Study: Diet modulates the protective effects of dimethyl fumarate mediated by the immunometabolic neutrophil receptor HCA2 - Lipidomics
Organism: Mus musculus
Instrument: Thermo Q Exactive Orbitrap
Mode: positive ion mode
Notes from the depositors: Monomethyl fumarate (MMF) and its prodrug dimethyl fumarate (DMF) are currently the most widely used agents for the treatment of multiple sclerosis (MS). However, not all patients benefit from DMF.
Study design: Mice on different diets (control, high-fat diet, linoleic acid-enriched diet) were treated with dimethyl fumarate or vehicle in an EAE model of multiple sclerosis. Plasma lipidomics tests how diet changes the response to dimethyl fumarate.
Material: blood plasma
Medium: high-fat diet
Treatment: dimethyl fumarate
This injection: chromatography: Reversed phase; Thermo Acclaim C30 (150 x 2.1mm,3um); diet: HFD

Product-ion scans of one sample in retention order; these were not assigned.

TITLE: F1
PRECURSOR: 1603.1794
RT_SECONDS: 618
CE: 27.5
757.5246; 3
735.5005; 2
731.4995; 3
674.5216; 3
673.5218; 4
650.5246; 3
649.5248; 5
623.5023; 3
611.5085; 3
198.0898; 3
185.0770; 4
184.0740; 100
146.9825; 10
124.9997; 3
$$$$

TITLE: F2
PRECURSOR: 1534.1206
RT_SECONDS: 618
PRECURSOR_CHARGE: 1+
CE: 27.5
961.7173; 2
810.6068; 2
311.8785; 2
207.1298; 2
184.0740; 100
125.0001; 4
$$$$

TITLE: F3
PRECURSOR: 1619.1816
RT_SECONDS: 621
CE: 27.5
834.6046; 2
673.5216; 4
185.0778; 6
184.0739; 100
146.9817; 3
124.9996; 4
$$$$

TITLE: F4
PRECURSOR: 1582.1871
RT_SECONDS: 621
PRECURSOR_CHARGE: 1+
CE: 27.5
797.5139; 4
674.5259; 4
185.0774; 4
184.0739; 100
146.9822; 5
125.0004; 3
$$$$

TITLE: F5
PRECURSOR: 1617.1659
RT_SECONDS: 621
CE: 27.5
717.0436; 4
673.5192; 8
649.5127; 4
455.1363; 4
452.0011; 3
371.8399; 3
314.0932; 3
259.1648; 4
188.3900; 3
185.0768; 5
184.0741; 100
181.7740; 2
146.9816; 13
125.4832; 3
$$$$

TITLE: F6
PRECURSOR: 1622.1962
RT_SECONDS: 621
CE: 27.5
1027.4659; 5
841.3352; 6
797.5187; 5
674.5272; 8
673.5246; 15
649.5280; 5
532.4514; 4
343.7853; 4
185.0775; 6
184.0741; 100
180.0688; 3
146.9822; 10
138.3264; 3
112.2394; 2
$$$$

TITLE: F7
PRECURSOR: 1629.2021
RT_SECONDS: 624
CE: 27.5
856.5903; 3
798.5231; 3
797.5151; 6
674.5190; 6
673.5173; 11
651.5419; 2
611.5072; 2
198.0903; 3
185.0775; 4
184.0739; 100
146.9824; 8
125.0001; 3
$$$$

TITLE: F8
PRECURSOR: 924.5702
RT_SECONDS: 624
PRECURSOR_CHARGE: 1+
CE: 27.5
856.5857; 12
797.5123; 29
673.6385; 3
673.5193; 100
651.5378; 10
513.2384; 4
146.9823; 39
131.0863; 2
91.9547; 5
91.9483; 7
86.0968; 23
$$$$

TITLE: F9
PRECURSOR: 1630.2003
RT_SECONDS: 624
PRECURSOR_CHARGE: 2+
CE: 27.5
857.5933; 54
856.5875; 72
834.6053; 26
798.5106; 51
797.5139; 77
796.5913; 19
795.6063; 21
794.5880; 22
756.5474; 20
675.5310; 35
674.5233; 66
673.5207; 100
651.5420; 19
573.4869; 21
$$$$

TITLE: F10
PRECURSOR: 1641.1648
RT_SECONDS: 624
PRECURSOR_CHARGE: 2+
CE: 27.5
857.5902; 33
856.5864; 59
798.5146; 30
797.5122; 49
757.5594; 12
756.5501; 13
747.4941; 6
697.4836; 16
675.5303; 9
674.5234; 44
673.5192; 100
651.5381; 11
623.5074; 7
573.4897; 11
$$$$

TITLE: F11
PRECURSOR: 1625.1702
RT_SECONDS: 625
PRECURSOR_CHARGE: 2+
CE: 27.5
1561.3918; 14
1208.4149; 15
857.5941; 33
856.5873; 44
798.5139; 23
797.5064; 58
790.5811; 21
756.5558; 41
732.5100; 24
731.5026; 31
697.4841; 23
674.5165; 47
673.5188; 100
573.4878; 16
$$$$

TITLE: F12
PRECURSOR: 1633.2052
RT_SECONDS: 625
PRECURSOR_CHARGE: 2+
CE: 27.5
2154.8838; 38
1765.1681; 35
1670.5629; 33
1429.0740; 31
1113.0692; 32
857.5854; 31
856.5846; 44
797.5157; 65
756.5557; 42
674.5202; 44
673.5169; 100
502.6805; 27
346.2793; 19
298.6541; 20
$$$$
